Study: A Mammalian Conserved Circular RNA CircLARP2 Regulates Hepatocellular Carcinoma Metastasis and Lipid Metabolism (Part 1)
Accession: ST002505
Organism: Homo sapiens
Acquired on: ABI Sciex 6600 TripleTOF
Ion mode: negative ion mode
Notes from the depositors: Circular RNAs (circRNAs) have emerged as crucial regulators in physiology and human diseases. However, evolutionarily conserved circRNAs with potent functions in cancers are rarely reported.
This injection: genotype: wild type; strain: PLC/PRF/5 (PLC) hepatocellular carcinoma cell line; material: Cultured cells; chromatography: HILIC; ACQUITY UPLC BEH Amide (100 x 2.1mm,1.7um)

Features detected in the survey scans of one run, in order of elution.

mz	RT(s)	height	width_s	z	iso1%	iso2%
1548.0497	526	1.6e5	9	1	113	78
1586.0647	526	1.4e5	11	1	99	-
901.5086	526	1.1e5	5	-	-	-
771.5206	527	6.2e5	11	-	-	-
791.5484	527	2.6e5	9	-	-	-
1603.0782	527	1.5e5	8	-	-	-
762.1428	527	1.4e5	7	-	-	-
1606.1052	527	1.2e5	14	1	80	-
1636.0792	527	1.0e5	6	-	-	-
820.5527	528	6.5e5	8	-	-	-
876.5780	528	6.4e5	15	1	49	43
939.5251	528	5.7e5	6	1	48	-
819.5421	528	2.1e5	11	-	-	-
1628.0833	528	1.1e5	4	-	-	-
1007.5116	528	1.1e5	4	-	-	-
748.4942	529	6.3e5	4	1	41	-
953.5407	529	4.7e5	12	1	60	25
888.5635	529	3.6e5	14	-	-	-
756.5216	529	3.1e5	6	1	55	-
915.5263	529	2.5e5	9	1	50	-
858.5698	529	2.4e5	18	-	-	-
926.5953	529	1.9e5	10	-	-	-
818.5359	529	1.6e5	8	-	-	-
823.5485	529	1.6e5	9	-	-	-
1616.0850	529	1.3e5	4	-	-	-
1015.5111	529	1.1e5	14	-	-	-
843.5429	530	4.9e5	6	1	48	-
752.5293	530	1.8e5	5	1	69	39
804.5782	530	1.6e5	15	-	-	-
965.5416	530	1.5e5	8	-	-	-
1021.5274	530	1.4e5	16	-	-	-
1297.7667	530	1.2e5	6	1	67	-
841.5250	531	6.7e5	18	-	-	-
1177.6864	531	5.3e5	7	1	67	28
880.5351	531	2.3e5	6	1	51	-
1544.0917	531	1.7e5	21	1	99	51
1506.0719	531	1.6e5	15	1	133	-
1450.8073	531	1.5e5	5	1	55	-
478.4279	531	1.3e5	5	-	-	-
879.5832	531	1.2e5	8	-	-	-
690.4381	531	1.1e5	8	-	-	-
675.5190	531	9.9e4	7	-	-	-
780.4827	532	4.1e5	8	1	55	-
924.5238	532	3.2e5	8	1	52	-
918.5051	532	2.1e5	6	-	-	-
1556.0941	532	1.6e5	34	-	-	-
1099.6705	532	1.6e5	5	1	89	-
796.5747	532	1.2e5	4	-	-	-
962.5386	532	1.1e5	9	-	-	-
768.4822	532	1.1e5	6	-	-	-
986.4912	532	1.1e5	11	-	-	-
1491.0667	532	9.9e4	8	-	-	-
856.5357	533	1.2e6	13	1	56	7
766.5409	533	6.0e5	15	1	49	16
894.5511	533	5.0e5	9	1	52	-
785.5179	533	4.9e5	25	-	-	-
706.4835	533	4.1e5	8	-	-	-
524.4700	533	3.3e5	7	1	31	-
1532.0911	533	1.9e5	12	1	79	-
778.5181	533	1.7e5	11	-	-	-
815.5112	533	1.7e5	22	-	-	-
766.5056	533	1.3e5	10	-	-	-
707.4880	534	3.1e5	6	-	-	-
990.6023	534	3.1e5	7	-	-	-
900.5789	534	2.8e5	8	1	44	-
570.4759	534	2.2e5	7	-	-	-
1787.2011	534	1.6e5	6	1	45	-
906.5519	534	1.2e5	12	1	85	-
780.5199	534	1.1e5	17	-	-	-
876.6130	535	1.2e6	7	1	63	18
784.5532	535	3.3e5	15	-	-	-
1126.6295	535	1.7e5	8	1	62	-
694.4845	535	1.6e5	5	-	-	-
1069.2979	535	1.6e5	7	-	-	-
1058.6443	536	1.1e6	7	1	66	49
1204.6475	536	6.0e5	7	1	60	18
1085.6630	536	3.7e5	7	1	68	-
1152.6295	536	3.0e5	7	1	81	32
401.0793	536	1.4e5	19	-	-	-
311.1696	536	1.0e5	17	-	-	-
804.4830	537	8.5e5	8	1	50	-
821.6056	537	7.8e5	6	1	36	-
1090.6530	537	4.5e5	7	1	72	-
1760.1672	537	3.8e5	6	1	102	49
618.4528	537	3.3e5	7	1	34	-
1198.6295	537	3.1e5	7	1	69	-
1272.6330	537	1.4e5	4	-	-	-
1068.0217	537	1.4e5	6	-	-	-
566.4810	537	1.4e5	7	-	-	-
377.2741	537	1.2e5	15	-	-	-
866.4541	537	1.2e5	9	-	-	-
1481.0471	537	1.1e5	8	-	-	-
660.4631	537	1.0e5	6	-	-	-
1158.6389	537	9.9e4	6	-	-	-
1179.7415	539	1.1e6	7	1	67	31
1171.6825	539	2.3e5	5	-	-	-
719.4495	539	2.0e5	5	-	-	-
1220.6132	539	1.7e5	6	-	-	-
872.4692	539	1.6e5	7	1	65	-
1798.2041	539	1.5e5	8	-	-	-
1786.1972	539	1.5e5	6	-	-	-
221.1551	539	1.0e5	22	-	-	-
820.5525	540	1.0e6	7	1	46	18
810.5306	540	5.0e5	10	1	52	-
456.4075	540	2.1e5	5	-	-	-
796.5169	540	1.5e5	6	-	-	-
675.5472	540	1.4e5	5	1	63	-
735.5701	541	9.5e5	7	-	-	-
684.5446	541	8.7e5	6	1	38	-
842.5241	541	8.7e5	6	1	44	17
873.5528	541	6.8e5	9	-	-	-
772.5164	541	6.8e5	10	-	-	-
758.5370	541	6.3e5	18	1	41	-
864.5795	541	5.5e5	7	1	52	-
715.5140	541	5.5e5	7	-	-	-
720.5230	541	4.2e5	7	-	-	-
902.5948	541	1.9e5	8	1	63	-
1530.0777	541	1.3e5	4	-	-	-
760.5530	542	5.7e5	10	1	55	-
680.4897	542	4.4e5	7	1	42	-
491.3432	542	4.1e5	6	1	37	-
830.4972	543	7.0e5	6	1	48	-
927.5255	543	6.0e5	6	1	52	-
550.4862	543	5.3e5	9	1	39	-
596.4915	543	4.3e5	10	1	52	-
716.5712	543	3.3e5	6	1	52	-
760.4942	543	3.0e5	7	-	-	-
780.5788	543	2.4e5	5	-	-	-
889.5800	543	1.2e5	4	-	-	-
977.5422	544	6.0e5	5	1	45	-
1580.0975	544	5.3e5	4	1	67	33
1568.0741	544	4.8e5	5	1	87	-
980.5221	544	4.5e5	5	-	-	-
986.5386	544	4.4e5	5	1	65	-
1665.1008	544	4.4e5	5	1	92	-
1606.1110	544	2.5e5	5	1	81	-
1594.1102	544	2.5e5	5	1	119	-
964.5434	544	1.2e5	4	-	-	-
840.5336	545	4.1e5	5	-	-	-
746.5371	545	2.5e5	7	-	-	-
952.6114	545	1.5e5	4	-	-	-
1633.1285	545	1.3e5	4	-	-	-
1621.1220	546	5.5e5	5	1	105	54
794.5604	546	3.8e5	6	1	41	37
851.0297	546	3.6e5	5	1	50	-
850.1224	546	3.1e5	4	1	59	-
1562.1082	546	2.7e5	5	1	111	-
1491.1182	546	2.6e5	5	-	-	-
846.5681	546	2.4e5	6	-	-	-
1273.7670	546	1.6e5	5	-	-	-
1466.0873	547	3.5e5	5	-	-	-
1612.1199	547	2.9e5	4	1	104	81
1511.1223	548	5.3e5	6	1	83	50
688.4947	549	1.2e6	9	1	59	-
1518.1276	549	1.1e6	7	1	81	40
1503.1247	549	5.1e5	5	1	73	-
674.5137	549	4.6e5	13	-	-	-
811.5667	549	1.8e5	12	-	-	-
694.4851	550	1.1e6	9	1	36	-
644.4687	550	8.5e5	12	1	39	-
1588.1220	550	8.5e5	7	1	81	-
877.5288	550	6.6e5	11	-	-	-
1465.0824	550	4.9e5	8	-	-	-
1477.1088	550	2.8e5	6	-	-	-
809.5165	550	2.4e5	7	-	-	-
747.1770	551	1.1e6	6	1	38	-
737.5392	551	7.9e5	10	1	39	-
759.5197	551	2.6e5	8	-	-	-
724.4951	552	1.2e6	7	1	47	-
659.4681	552	1.0e6	7	1	43	-
668.4679	552	8.6e5	6	-	-	-
764.5580	552	3.5e5	8	-	-	-
301.9310	552	3.3e5	6	-	-	-
293.1767	552	2.4e5	28	-	-	-
674.4788	553	1.0e6	13	1	49	-
772.5888	553	5.9e5	7	-	-	-
1530.1515	553	5.0e5	6	1	71	-
265.1484	553	3.6e5	7	-	-	-
878.5357	553	3.4e5	11	-	-	-
670.4844	553	1.1e6	6	1	40	-
812.5259	553	9.2e5	5	1	50	-
733.5525	553	4.0e5	4	-	-	-
765.5212	553	3.7e5	15	-	-	-
1612.1492	554	1.0e6	5	1	122	57
1582.1136	554	7.8e5	7	1	103	-
761.5348	554	7.3e5	7	-	-	-
1537.1028	554	7.1e5	5	-	-	-
897.5538	554	5.0e5	4	-	-	-
1521.0873	554	4.1e5	6	-	-	-
1529.1295	554	3.8e5	9	-	-	-
937.5852	554	3.1e5	4	-	-	-
880.4901	554	2.9e5	6	-	-	-
784.5150	554	2.8e5	6	-	-	-
685.4831	554	2.7e5	7	-	-	-
1538.1066	555	1.1e6	6	1	54	-
974.6064	555	7.9e5	5	1	56	-
1540.0645	555	7.0e5	5	1	84	-
856.5137	555	5.9e5	5	1	49	-
765.5777	555	5.3e5	7	1	39	-
944.5663	555	4.4e5	8	-	-	-
